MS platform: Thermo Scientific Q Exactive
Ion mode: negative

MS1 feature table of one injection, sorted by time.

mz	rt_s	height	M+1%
94.952	356	6.6e4	-
220.179	359	9.2e4	-
254.221	359	5.2e4	-
120.988	359	4.0e4	-
140.965	360	1.2e5	-
80.917	361	6.0e4	-
397.352	362	1.4e5	-
141.071	364	1.3e5	-
138.988	364	4.2e4	-
160.954	365	5.2e4	-
136.077	366	2.9e5	-
154.942	366	6.1e4	-
179.038	367	6.0e5	-
132.045	367	1.3e5	-
154.940	368	7.8e4	-
118.993	368	5.2e4	-
178.963	368	8.3e4	-
367.358	369	4.6e4	-
179.038	370	6.3e5	-
94.952	370	7.3e4	-
172.142	370	4.5e4	-
185.963	371	5.9e4	-
184.968	371	5.4e4	-
147.022	372	3.9e4	-
266.161	373	6.2e4	-
285.271	373	3.9e4	-
250.145	374	5.8e4	-
194.940	374	4.9e4	-
140.965	375	1.2e5	-
154.942	375	6.4e4	-
141.070	377	1.2e5	-
155.063	377	7.4e4	-
94.952	378	6.1e4	-
95.010	379	7.1e4	-
141.072	380	1.1e5	-
179.038	380	6.4e5	-
254.961	380	9.2e4	-
356.172	381	4.3e4	-
219.175	382	5.4e5	-
151.040	382	1.5e5	-
95.976	382	5.4e4	-
252.930	382	6.8e4	-
141.067	382	4.5e4	-
112.986	384	7.0e5	-
91.040	384	3.9e4	-
141.070	385	1.4e5	-
155.063	385	7.5e4	-
119.076	385	5.4e4	-
140.953	385	4.2e4	-
95.010	386	7.2e4	-
121.072	386	4.7e4	-
311.296	386	4.5e4	-
141.081	386	4.2e4	-
82.030	387	1.6e5	-
141.072	388	1.1e5	-
155.065	388	6.1e4	-
140.965	388	1.1e5	-
122.025	388	9.3e4	-
94.952	388	6.2e4	-
154.942	388	6.1e4	-
265.904	389	4.7e4	-
141.070	391	1.4e5	-
147.023	391	4.1e4	-
106.041	391	4.5e5	-
105.046	391	7.4e4	-
346.260	392	7.5e4	-
221.155	392	5.5e4	-
195.041	392	5.0e4	-
144.045	393	4.7e5	-
98.949	393	3.7e5	-
179.038	395	6.0e5	-
228.045	395	8.1e4	-
198.966	396	8.9e4	-
140.963	397	1.4e5	-
133.077	397	5.2e4	-
156.955	398	6.8e4	-
141.081	398	4.3e4	-
242.221	398	4.3e4	-
150.002	398	1.1e5	-
244.985	398	4.1e4	-
271.228	399	5.1e4	-
141.071	399	1.4e5	-
294.179	399	7.7e4	-
155.064	399	7.1e4	-
95.010	399	6.5e4	-
391.287	399	4.4e4	-
140.963	400	1.3e5	-
258.987	400	6.7e4	-
179.038	401	5.8e5	-
293.176	401	3.6e5	-
167.020	401	4.7e4	-
291.041	402	9.7e4	-
226.029	402	7.0e4	-
154.942	402	6.7e4	-
487.328	402	4.1e4	-
257.053	402	1.1e5	-
253.040	402	7.3e4	-
283.192	402	4.1e4	-
147.022	402	3.9e4	-
155.063	403	7.2e4	-
